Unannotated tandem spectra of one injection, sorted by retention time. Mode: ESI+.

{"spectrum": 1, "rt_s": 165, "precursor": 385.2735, "Mz": [91.0236,119.1053,131.0735,145.1537,169.0953,171.0259,173.1381,185.0542,197.1661,367.1658], "intensity": [72,50,100,72,53,73,55,54,52,73]}

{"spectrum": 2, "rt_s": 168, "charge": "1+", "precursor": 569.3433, "Mz": [183.9607,185.0110,551.3254], "intensity": [50,14,100]}

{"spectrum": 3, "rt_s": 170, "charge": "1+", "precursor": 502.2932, "Mz": [287.1577,361.2225,441.1602,443.4384,459.3689,484.1256,485.2014], "intensity": [7,55,12,6,7,100,14]}

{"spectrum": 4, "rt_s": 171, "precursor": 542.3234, "Mz": [184.0894,483.1986,524.2973,525.3670], "intensity": [17,100,54,18]}

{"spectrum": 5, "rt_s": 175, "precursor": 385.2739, "Mz": [105.0680,119.1033,129.0911,131.1376,159.0952,171.1706,173.0794,185.0893,187.0502,197.1723], "intensity": [66,68,69,100,72,83,66,78,85,84]}

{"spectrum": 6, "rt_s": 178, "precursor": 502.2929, "Mz": [269.2287,287.1544,361.1794,441.2920,443.2164,459.1864,484.1487,485.2530], "intensity": [5,5,48,16,10,10,100,21]}

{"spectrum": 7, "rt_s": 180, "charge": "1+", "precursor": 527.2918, "Mz": [312.2256,385.2043,386.3051,509.1414,510.1901], "intensity": [4,4,40,100,11]}

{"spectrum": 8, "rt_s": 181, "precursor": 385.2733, "Mz": [104.9215,117.0119,121.0323,131.0951,145.1088,169.0831,171.0362,173.1746,215.0089,367.1795], "intensity": [60,100,64,76,69,63,54,59,84,86]}

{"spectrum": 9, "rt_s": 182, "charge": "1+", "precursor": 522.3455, "Mz": [183.9728,184.9764,186.0185,461.3246,502.2533,504.2557], "intensity": [41,19,18,6,5,100]}

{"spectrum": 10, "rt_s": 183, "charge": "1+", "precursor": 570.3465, "Mz": [183.9786,185.1124,186.0696,339.3465,385.2089,509.1465,550.3858,552.3103,553.3627], "intensity": [33,10,8,4,3,38,4,100,36]}

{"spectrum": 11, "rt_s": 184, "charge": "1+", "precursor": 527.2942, "Mz": [312.3114,386.2164,509.0739,509.6777,510.3467], "intensity": [4,37,100,6,15]}

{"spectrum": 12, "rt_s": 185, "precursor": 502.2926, "Mz": [269.2251,287.1119,361.1791,441.3175,443.2982,459.4204,484.0845,485.1241], "intensity": [6,5,54,21,23,12,100,62]}

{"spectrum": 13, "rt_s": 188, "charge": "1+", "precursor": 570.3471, "Mz": [184.0008,185.0707,186.0653,509.1893,552.2936,553.2379], "intensity": [29,10,7,20,100,20]}

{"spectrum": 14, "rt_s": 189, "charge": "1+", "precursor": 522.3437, "Mz": [183.9725,184.9954,185.9979,461.3475,502.4018,504.2984], "intensity": [52,21,17,4,4,100]}

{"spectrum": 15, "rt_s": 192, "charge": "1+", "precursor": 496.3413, "Mz": [183.9832,451.2638,478.2643], "intensity": [51,12,100]}

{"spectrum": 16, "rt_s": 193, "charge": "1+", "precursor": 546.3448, "Mz": [184.0215,185.0081,185.9687,526.3995,528.2919,529.3022], "intensity": [39,13,10,4,100,33]}

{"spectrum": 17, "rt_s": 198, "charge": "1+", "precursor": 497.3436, "Mz": [183.9792,185.0183,452.2914,479.2797,480.0212], "intensity": [40,12,6,100,3]}

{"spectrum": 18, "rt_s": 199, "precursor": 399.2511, "Mz": [198.9756,296.3010,299.0792,341.1081], "intensity": [24,14,100,5]}

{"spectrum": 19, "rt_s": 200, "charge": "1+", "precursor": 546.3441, "Mz": [183.9716,185.0743,186.0849,528.3156,529.2056], "intensity": [31,14,9,100,38]}

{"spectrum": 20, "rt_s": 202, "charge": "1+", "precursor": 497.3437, "Mz": [183.9732,185.0226,479.2825], "intensity": [34,11,100]}

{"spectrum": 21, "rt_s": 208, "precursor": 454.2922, "Mz": [313.1961,393.1628,396.0867,436.1097], "intensity": [58,6,12,100]}

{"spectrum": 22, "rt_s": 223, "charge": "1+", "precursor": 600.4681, "Mz": [177.1406,415.1366,542.2480,583.0666], "intensity": [5,100,15,67]}

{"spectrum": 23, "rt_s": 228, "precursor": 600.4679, "Mz": [327.1376,415.1666,542.2453,583.1289], "intensity": [3,100,15,53]}

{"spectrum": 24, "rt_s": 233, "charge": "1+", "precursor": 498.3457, "Mz": [183.9893,185.0066,185.9763,478.2929,480.2892,481.0095], "intensity": [17,10,7,4,100,4]}

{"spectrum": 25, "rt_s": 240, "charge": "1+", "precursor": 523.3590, "Mz": [183.9915,184.9782,505.3224], "intensity": [44,12,100]}

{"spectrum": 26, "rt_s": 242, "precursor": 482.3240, "Mz": [184.1339,341.2614,421.1692,464.1757,465.2630], "intensity": [5,56,3,100,26]}

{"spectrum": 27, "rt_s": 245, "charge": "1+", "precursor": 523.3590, "Mz": [183.9893,184.9531,504.2900,505.3110], "intensity": [38,11,3,100]}

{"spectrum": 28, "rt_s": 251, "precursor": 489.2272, "Mz": [118.9395,207.1140,209.1136,229.0787,263.1517,265.1548,292.9193,369.0228,383.1598,401.0432], "intensity": [40,29,38,39,16,21,71,51,100,39]}

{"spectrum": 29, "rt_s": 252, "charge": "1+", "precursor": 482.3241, "Mz": [341.2318,421.1614,463.6553,464.1854,465.2408], "intensity": [85,5,4,100,30]}

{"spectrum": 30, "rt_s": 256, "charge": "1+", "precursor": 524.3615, "Mz": [183.9824,185.0562,186.0205,479.3146,506.3471], "intensity": [20,10,7,9,100]}

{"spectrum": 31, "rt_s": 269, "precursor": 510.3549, "Mz": [183.9993,465.1975,492.2902,493.2344], "intensity": [31,13,100,4]}

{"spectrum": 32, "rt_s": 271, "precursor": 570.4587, "Mz": [183.9150,371.2645,552.3611,553.2225], "intensity": [5,13,24,100]}

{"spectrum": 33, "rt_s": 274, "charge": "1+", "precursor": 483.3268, "Mz": [341.3606,342.3370,422.2758,425.2816,465.1555,466.2564], "intensity": [6,51,3,8,100,22]}

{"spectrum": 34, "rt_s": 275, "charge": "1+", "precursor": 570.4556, "Mz": [371.2479,552.3420,553.2245], "intensity": [16,15,100]}

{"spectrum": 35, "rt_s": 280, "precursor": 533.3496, "Mz": [319.1772,320.2599,413.3148,452.1275,465.2350,474.3292,486.8884,514.6116,515.2339,516.2169], "intensity": [49,90,40,48,46,54,33,47,94,100]}

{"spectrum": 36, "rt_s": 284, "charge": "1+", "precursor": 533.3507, "Mz": [319.3073,320.2851,413.0949,441.2746,465.2180,474.3392,475.2834,497.0793,515.4578,516.5411], "intensity": [70,65,29,44,86,100,62,29,53,75]}

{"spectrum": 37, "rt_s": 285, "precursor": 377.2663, "Mz": [89.0350,133.0593,177.0648,195.1022,201.1874,317.2058,319.2798,331.0195,332.9794,359.2677], "intensity": [12,27,16,100,6,12,11,11,8,16]}

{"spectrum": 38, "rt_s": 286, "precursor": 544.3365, "Mz": [184.0427,283.2920,485.2036,526.2651,527.2742], "intensity": [12,4,100,45,7]}

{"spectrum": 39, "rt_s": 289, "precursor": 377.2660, "Mz": [89.0691,133.0789,177.0813,195.0446,303.2533,317.1564,319.2185,341.0269,345.1352,359.1383], "intensity": [14,13,12,100,5,7,11,7,5,26]}

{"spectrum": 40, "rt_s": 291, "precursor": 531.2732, "Mz": [133.0707,235.1500,243.0662,307.0785,397.2990,411.1712,463.1949,473.2368,485.2051,513.3922], "intensity": [66,100,33,62,42,83,36,19,28,51]}

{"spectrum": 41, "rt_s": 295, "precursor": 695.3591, "Mz": [325.2442,428.3209,567.2318,626.8339,627.4888,635.3094,637.3436,659.4971,676.7269,677.8625], "intensity": [35,6,7,31,100,7,12,6,7,19]}

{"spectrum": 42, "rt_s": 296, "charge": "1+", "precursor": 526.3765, "Mz": [183.9642,185.0665,186.0423,465.1940,508.3437,509.2197], "intensity": [15,7,4,24,100,30]}

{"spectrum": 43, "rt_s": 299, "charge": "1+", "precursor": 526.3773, "Mz": [183.9889,184.9845,186.1158,465.2561,508.3289,509.1933], "intensity": [16,9,6,20,100,23]}

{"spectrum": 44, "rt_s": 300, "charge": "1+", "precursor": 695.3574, "Mz": [321.3189,325.3264,607.2651,627.4126,632.1594,635.3563,637.5570,676.8795,677.4879,678.7758], "intensity": [5,16,8,100,12,5,8,15,20,7]}

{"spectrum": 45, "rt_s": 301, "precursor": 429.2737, "Mz": [114.9597,131.9956,155.9881,172.9489,309.2576,310.3093,313.0430,340.9485,358.7437,371.1214], "intensity": [6,7,6,47,7,4,5,100,7,39]}

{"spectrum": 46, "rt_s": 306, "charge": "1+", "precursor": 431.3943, "Mz": [174.9356,311.2682,312.2516,341.9874,342.9904,373.1484], "intensity": [14,25,100,4,19,19]}

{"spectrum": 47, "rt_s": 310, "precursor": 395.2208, "Mz": [149.0384,296.3635,310.2280,325.3253,327.2816,335.2672,337.1909,339.2799,359.2245,377.3269], "intensity": [5,6,6,7,100,19,44,7,23,37]}

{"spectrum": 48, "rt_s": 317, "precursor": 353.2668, "Mz": [296.8391,303.3753,309.1309,310.0408,311.1096,312.0338,334.6867,335.2759,335.8474,336.3674], "intensity": [28,18,55,18,27,51,27,100,33,34]}

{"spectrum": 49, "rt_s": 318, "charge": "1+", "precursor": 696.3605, "Mz": [325.1898,479.2443,511.3996,593.1740,627.3266,628.3337,637.9828,677.5073,678.4445,679.2711], "intensity": [33,14,15,10,23,100,15,13,19,54]}

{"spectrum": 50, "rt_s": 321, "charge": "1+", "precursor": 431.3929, "Mz": [116.9532,174.9498,311.2284,312.2501,340.9582,342.9948,373.3049], "intensity": [5,36,28,100,4,21,10]}

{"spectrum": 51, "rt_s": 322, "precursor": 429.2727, "Mz": [114.8573,131.9897,156.0070,172.9484,340.9775,371.2090,411.1238], "intensity": [12,13,11,100,84,26,3]}

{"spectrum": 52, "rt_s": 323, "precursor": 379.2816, "Mz": [166.0059,179.0459,208.9487,274.0017,313.2217,319.0924,320.2356,335.2536,361.2899,362.3844], "intensity": [12,12,15,10,9,100,20,14,32,10]}

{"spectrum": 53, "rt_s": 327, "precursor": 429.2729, "Mz": [114.9566,131.8964,156.0275,172.9464,340.9781,371.1461], "intensity": [12,12,13,100,63,27]}

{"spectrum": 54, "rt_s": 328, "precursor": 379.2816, "Mz": [195.1064,197.2309,227.8186,267.0491,294.8736,310.9572,319.1226,334.8675,338.1421,361.3594], "intensity": [29,8,12,19,12,20,27,22,9,100]}

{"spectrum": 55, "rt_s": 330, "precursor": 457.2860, "Mz": [114.9843,131.9978,173.0276,341.0751,398.1333,399.0740,401.3174,439.3117], "intensity": [5,3,30,36,5,100,13,7]}

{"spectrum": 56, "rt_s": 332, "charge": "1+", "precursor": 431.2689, "Mz": [116.8905,133.9968,157.8830,173.0297,174.9436,311.2738,312.3235,341.0572,342.9517,373.2115], "intensity": [12,9,9,7,100,27,10,6,31,27]}

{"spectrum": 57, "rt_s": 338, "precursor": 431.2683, "Mz": [116.8826,133.9965,157.8720,173.0589,174.9325,311.2230,341.0513,341.9727,342.9496,373.1951], "intensity": [12,9,12,8,100,22,8,6,38,27]}

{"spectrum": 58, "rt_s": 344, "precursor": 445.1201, "Mz": [188.0094,301.2472,311.3551,325.2943,341.0793,377.3070,426.2794,427.1428,428.3401,428.9326], "intensity": [13,5,15,9,8,5,4,13,4,100]}

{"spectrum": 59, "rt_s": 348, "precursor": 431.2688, "Mz": [116.8789,133.9829,157.9515,172.9980,174.9476,311.2181,312.3518,341.0908,342.9471,373.1770], "intensity": [13,8,10,6,100,15,5,5,37,27]}

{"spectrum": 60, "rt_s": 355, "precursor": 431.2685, "Mz": [116.9605,158.0154,173.0519,174.9395,311.3153,341.0503,342.0483,342.9686,373.2892,413.2144], "intensity": [19,12,8,100,20,9,9,58,29,9]}

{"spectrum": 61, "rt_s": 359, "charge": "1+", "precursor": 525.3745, "Mz": [183.9624,185.0641,312.0554,457.2130,467.0460,507.3052,508.3399], "intensity": [31,7,7,35,3,100,7]}

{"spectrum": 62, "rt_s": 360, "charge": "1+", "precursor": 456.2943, "Mz": [339.1399,340.1017,397.0579,398.0988], "intensity": [7,26,11,100]}

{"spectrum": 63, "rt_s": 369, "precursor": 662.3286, "Mz": [375.3142,477.3998,496.8103,529.3769,593.9125,598.4131,604.3171,617.3980,640.4197,644.0739], "intensity": [18,14,31,28,22,19,14,14,16,100]}

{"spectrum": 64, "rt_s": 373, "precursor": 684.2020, "Mz": [221.0217,340.9644,355.0333,428.9324,445.0922,666.2891,666.8723,667.4039], "intensity": [4,34,16,100,4,4,4,6]}

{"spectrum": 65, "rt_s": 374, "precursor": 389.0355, "Mz": [282.1372,300.9259,303.7690,320.9261,342.0439,342.8534,345.3148,352.0488,371.1919,372.2267], "intensity": [9,26,11,44,10,28,14,11,100,9]}

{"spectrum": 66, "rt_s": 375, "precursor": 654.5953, "Mz": [311.3214,548.9597,567.5818,585.6710,596.3815,601.1927,610.2676,618.3188,637.0314,637.6469], "intensity": [15,11,10,36,30,14,14,17,100,38]}

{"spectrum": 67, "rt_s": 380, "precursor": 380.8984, "Mz": [210.9565,295.8088,312.7662,321.2581,323.2303,337.1190,345.0036,362.4073,363.0828,363.6895], "intensity": [15,24,25,100,13,20,16,17,76,13]}

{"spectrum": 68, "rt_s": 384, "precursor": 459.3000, "Mz": [116.9434,133.9276,157.9729,173.0227,173.9986,174.9691,339.4194,390.7510,401.2298,441.0004], "intensity": [14,11,8,6,4,100,7,5,29,5]}

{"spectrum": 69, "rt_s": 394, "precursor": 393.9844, "Mz": [233.2285,258.1308,289.1377,323.2880,325.8185,334.1860,347.8145,351.4118,375.3674,376.2662], "intensity": [16,16,15,24,69,22,28,19,100,54]}

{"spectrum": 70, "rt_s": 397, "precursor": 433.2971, "Mz": [216.0917,220.0404,288.7755,342.8142,345.0521,365.9164,372.8565,375.2485,415.0735,418.3568], "intensity": [6,4,6,6,12,6,13,12,23,100]}

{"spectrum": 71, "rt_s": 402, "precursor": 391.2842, "Mz": [113.0118,148.9225,166.9862,201.1737,279.0578,323.0367,332.9633,373.2255], "intensity": [12,100,24,3,23,6,3,3]}

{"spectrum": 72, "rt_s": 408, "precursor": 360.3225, "Mz": [178.0462,291.9137,292.9214,301.8625,314.9594,315.9631,316.9091,341.8161,343.0465,343.9091], "intensity": [26,24,31,12,10,22,5,100,12,5]}

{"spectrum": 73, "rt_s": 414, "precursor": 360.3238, "Mz": [175.0339,251.0992,291.9179,293.0049,303.1008,305.2303,314.6860,341.9500,342.7548,343.3139], "intensity": [13,28,48,42,21,16,26,100,29,15]}

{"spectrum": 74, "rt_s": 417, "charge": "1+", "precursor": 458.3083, "Mz": [114.9751,115.9682,132.0290,155.9912,157.0133,172.9763,174.0386,398.0600,399.3188,400.1914], "intensity": [14,5,10,11,7,100,42,5,11,63]}

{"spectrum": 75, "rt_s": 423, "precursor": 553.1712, "Mz": [177.1576,271.3141,339.3624,363.2789,491.0174,506.7582,512.2612,534.4174,535.3909,536.3552], "intensity": [9,18,14,11,13,17,14,34,100,12]}

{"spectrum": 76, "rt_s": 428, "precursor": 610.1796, "Mz": [221.1335,267.0202,281.1187,354.9930,371.0021,591.4980], "intensity": [11,5,10,100,4,4]}

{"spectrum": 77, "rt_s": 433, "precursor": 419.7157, "Mz": [132.9158,198.1747,264.9283,293.2230,334.8423,350.8177,359.0821,363.2742,401.2315,402.1143], "intensity": [34,22,29,46,28,37,26,23,47,100]}

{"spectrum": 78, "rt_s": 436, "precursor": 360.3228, "Mz": [197.1354,217.0000,228.2727,293.0016,300.1435,316.0866,318.0476,328.0435,342.0406,342.9332], "intensity": [11,5,5,48,10,34,10,11,100,52]}

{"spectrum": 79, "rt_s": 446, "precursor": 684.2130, "Mz": [206.8255,267.0799,341.0403,355.0436,428.9572,665.3817,667.2811], "intensity": [3,4,28,21,100,4,36]}

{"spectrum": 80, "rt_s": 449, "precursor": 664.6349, "Mz": [159.0474,184.0909,240.9581,265.0909,283.3135,397.4193,596.6856,619.4399,646.3160,647.2822], "intensity": [13,7,15,9,14,17,38,37,22,100]}

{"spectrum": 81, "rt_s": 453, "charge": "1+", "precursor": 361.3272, "Mz": [128.9619,203.2262,258.0509,277.0069,292.9102,300.9436,303.1718,308.3665,317.9048,343.0866], "intensity": [9,16,8,19,70,9,13,12,15,100]}

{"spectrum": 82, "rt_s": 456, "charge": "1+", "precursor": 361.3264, "Mz": [215.0570,255.1348,269.2296,292.8562,303.0424,315.1225,316.0437,319.9226,343.0671,344.2856], "intensity": [11,14,23,86,10,39,19,25,100,28]}

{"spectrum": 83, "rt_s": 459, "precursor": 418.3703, "Mz": [329.8041,331.9474,338.2338,347.1407,349.8604,350.9430,359.8638,373.8750,400.0241,401.0045], "intensity": [25,12,11,13,28,27,22,23,100,20]}

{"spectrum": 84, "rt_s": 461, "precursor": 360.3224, "Mz": [252.9657,253.7305,275.0909,293.3636,297.0909,299.9902,302.0909,313.6919,315.9492,342.0964], "intensity": [10,17,4,4,4,16,4,10,9,100]}

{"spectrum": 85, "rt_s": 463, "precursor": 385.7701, "Mz": [159.1794,214.9592,241.0980,255.1848,300.7043,301.2163,318.0138,327.2284,367.2454,368.4110], "intensity": [7,10,6,14,9,18,9,7,100,6]}

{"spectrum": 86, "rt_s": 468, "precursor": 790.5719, "Mz": [352.2317,591.0562,605.4543,649.2285,729.6768,732.0455,745.0464,768.0475,772.5146,773.5095], "intensity": [11,11,100,16,9,8,19,11,59,30]}

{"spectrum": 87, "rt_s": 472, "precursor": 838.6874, "Mz": [254.0997,653.6389,697.5044,779.4012,785.6741,802.6253,806.2255,813.6839,820.5186,821.3104], "intensity": [22,26,100,51,12,37,20,18,69,14]}

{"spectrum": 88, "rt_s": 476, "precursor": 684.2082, "Mz": [221.1257,267.0012,341.0378,355.0838,428.9260,623.8668,667.1709], "intensity": [6,5,17,25,100,5,4]}

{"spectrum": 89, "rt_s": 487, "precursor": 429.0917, "Mz": [163.0528,164.9901,173.0755,205.0347,233.1750,309.1781,340.9895,401.3344,411.2464], "intensity": [6,37,4,9,4,6,100,6,11]}

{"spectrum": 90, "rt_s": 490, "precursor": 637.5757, "Mz": [183.9395,185.0834,307.1333,309.3109,341.0441,415.1268,549.0067,552.0197,600.8576,619.5429], "intensity": [100,23,3,9,4,4,7,10,4,10]}

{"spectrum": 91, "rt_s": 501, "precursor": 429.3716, "Mz": [163.0287,164.9952,173.0889,177.1239,191.0573,205.1425,219.0057,340.9622,401.3603,411.2916], "intensity": [9,60,6,4,4,12,4,100,7,13]}

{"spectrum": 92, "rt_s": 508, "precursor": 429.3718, "Mz": [163.1336,164.9678,173.0795,191.0965,205.1616,219.0708,340.9665,358.6783,401.2806,411.2821], "intensity": [10,75,5,5,13,7,100,10,12,15]}

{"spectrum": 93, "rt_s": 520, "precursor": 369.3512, "Mz": [135.0188,147.0981,161.0986,203.1570,215.1393,233.1896,243.1215,257.1729,259.2505,287.2176], "intensity": [51,60,58,61,42,53,100,68,42,50]}

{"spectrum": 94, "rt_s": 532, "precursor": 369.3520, "Mz": [147.0949,149.1451,161.1579,175.1496,189.1305,203.2001,243.1164,257.1998,259.2525,287.2796], "intensity": [63,60,69,55,60,53,100,57,48,56]}

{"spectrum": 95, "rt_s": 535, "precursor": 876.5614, "Mz": [250.2340,525.9091,577.3200,690.6800,711.5916,808.3959,808.9372,841.2670,858.2776], "intensity": [12,5,24,11,11,100,18,20,11]}

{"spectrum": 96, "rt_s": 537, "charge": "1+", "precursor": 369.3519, "Mz": [147.0105,161.0344,175.0681,203.0768,215.2157,233.1329,243.0918,257.1743,259.1961,287.3091], "intensity": [52,68,44,44,45,49,100,53,47,54]}

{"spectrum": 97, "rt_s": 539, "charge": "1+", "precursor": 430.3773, "Mz": [162.9922,163.9640,164.9821,165.9692,205.0545,206.1317,341.0164,341.9722,402.3109,412.2832], "intensity": [13,43,100,34,44,9,13,56,15,17]}

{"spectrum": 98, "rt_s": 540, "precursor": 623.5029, "Mz": [159.1204,169.1182,183.1004,201.0403,209.0775,269.2200,313.1608,337.3774,555.0715,567.1931], "intensity": [17,16,47,16,19,21,100,76,19,48]}

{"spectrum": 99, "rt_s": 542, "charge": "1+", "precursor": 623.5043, "Mz": [157.0580,183.0819,185.0128,197.1383,311.2867,313.1940,337.3472,367.3553,567.3610,605.4308], "intensity": [15,14,22,18,13,100,82,22,34,30]}

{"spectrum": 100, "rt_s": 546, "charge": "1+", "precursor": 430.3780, "Mz": [163.0096,164.0125,165.0062,165.9858,205.0685,206.0261,340.9389,341.9267,402.3823,412.3121], "intensity": [9,35,100,34,49,10,20,49,14,18]}

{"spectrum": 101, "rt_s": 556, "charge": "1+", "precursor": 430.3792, "Mz": [163.9846,164.9605,166.0422,205.0422,206.1157,311.2926,341.0302,341.9736,402.3518,412.3576], "intensity": [43,100,33,44,8,11,20,63,12,15]}

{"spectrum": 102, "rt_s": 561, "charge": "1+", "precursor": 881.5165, "Mz": [283.0574,621.4925,695.3276,696.4247,783.6442,794.5497,821.4344,822.5458,823.5029], "intensity": [48,75,12,100,4,9,9,5,4]}

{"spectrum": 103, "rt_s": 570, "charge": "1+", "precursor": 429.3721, "Mz": [163.0942,164.9883,175.0398,177.0950,191.0324,205.0377,340.9562,358.7230,401.2610,411.2903], "intensity": [17,100,7,6,7,23,81,7,16,16]}

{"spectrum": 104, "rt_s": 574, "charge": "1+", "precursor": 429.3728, "Mz": [163.0024,165.0027,175.0296,177.1042,191.0496,205.0443,219.0151,340.9622,401.3650,411.3097], "intensity": [16,100,8,7,9,24,7,82,15,21]}

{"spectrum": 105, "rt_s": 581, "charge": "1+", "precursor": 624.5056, "Mz": [145.0569,168.9385,183.1439,197.1240,199.1313,239.1732,313.2312,314.3207,337.3061,338.3013], "intensity": [21,22,24,23,22,24,100,43,50,44]}

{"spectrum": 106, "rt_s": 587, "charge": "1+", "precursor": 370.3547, "Mz": [135.0927,147.0248,149.0118,161.0542,175.1076,189.0135,243.1503,244.2336,257.1417,259.1383], "intensity": [61,72,48,70,52,53,100,69,52,52]}

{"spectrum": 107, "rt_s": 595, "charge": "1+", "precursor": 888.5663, "Mz": [282.9536,619.5002,628.3826,646.4125,716.2208,820.6497,841.9568,851.7695,871.0036,871.9504], "intensity": [15,13,100,13,19,28,22,15,38,12]}

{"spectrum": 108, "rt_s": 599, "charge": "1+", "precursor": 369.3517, "Mz": [135.0313,147.0091,161.0456,189.0714,215.1166,233.1304,243.1062,257.1324,259.1591,287.2050], "intensity": [48,53,60,45,43,42,100,53,47,46]}

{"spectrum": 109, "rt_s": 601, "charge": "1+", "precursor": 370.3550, "Mz": [135.0276,146.9985,161.0249,175.0847,203.0906,215.0916,243.1256,257.1304,259.1033,287.1644], "intensity": [51,61,61,45,48,48,100,58,45,47]}

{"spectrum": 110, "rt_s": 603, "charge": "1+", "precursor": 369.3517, "Mz": [134.9877,147.0412,161.0358,189.0479,203.0699,233.1452,243.1411,257.1246,259.1881,287.1718], "intensity": [54,55,64,49,49,49,100,50,52,51]}

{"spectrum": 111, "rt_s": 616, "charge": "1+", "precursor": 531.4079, "Mz": [167.0943,273.0556,291.1094,345.1057,359.0586,513.0840], "intensity": [4,59,17,100,3,40]}

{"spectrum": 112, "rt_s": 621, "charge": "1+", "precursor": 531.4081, "Mz": [167.0359,185.0894,273.1773,290.9965,345.0982,363.2491,513.0040,513.5964], "intensity": [5,5,53,17,100,4,37,4]}

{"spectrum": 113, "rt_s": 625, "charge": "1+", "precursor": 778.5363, "Mz": [183.9840,624.5374,625.5212,639.4656,711.6244,744.7241], "intensity": [100,7,55,19,4,3]}

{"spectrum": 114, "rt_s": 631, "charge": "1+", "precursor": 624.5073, "Mz": [155.1780,169.1766,183.1145,201.2030,211.1292,225.1936,239.1617,313.1989,314.2407,337.2473], "intensity": [19,28,18,25,20,19,21,100,52,28]}

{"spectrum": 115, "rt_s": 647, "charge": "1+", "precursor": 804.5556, "Mz": [184.0963,619.5013,649.4810,745.4807,747.3867,761.4678,786.4778], "intensity": [100,7,35,13,3,6,5]}

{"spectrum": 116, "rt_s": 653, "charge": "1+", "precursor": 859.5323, "Mz": [207.9985,261.1447,283.0995,343.4008,577.5897,599.5570,623.4868,674.4103,771.3643,772.4163], "intensity": [20,16,100,16,21,100,14,14,23,29]}

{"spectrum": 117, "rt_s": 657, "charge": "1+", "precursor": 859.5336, "Mz": [207.9524,283.0670,599.4541,673.4995,674.3990,752.7717,772.4185,787.5004,816.5317,837.2245], "intensity": [25,58,71,25,100,15,40,15,26,22]}

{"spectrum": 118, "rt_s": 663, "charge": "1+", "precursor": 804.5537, "Mz": [183.9672,619.5291,649.4310,745.4854], "intensity": [100,5,40,12]}

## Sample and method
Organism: Mus musculus
Mass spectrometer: LTQ-FT Thermo Scientific
Genotype: wild type
Method: TG positive mode LC-MS, LTQ ion trap
Treatment: fasted, normal chow diet
Material: hepatocyte lipid droplets
Dataset: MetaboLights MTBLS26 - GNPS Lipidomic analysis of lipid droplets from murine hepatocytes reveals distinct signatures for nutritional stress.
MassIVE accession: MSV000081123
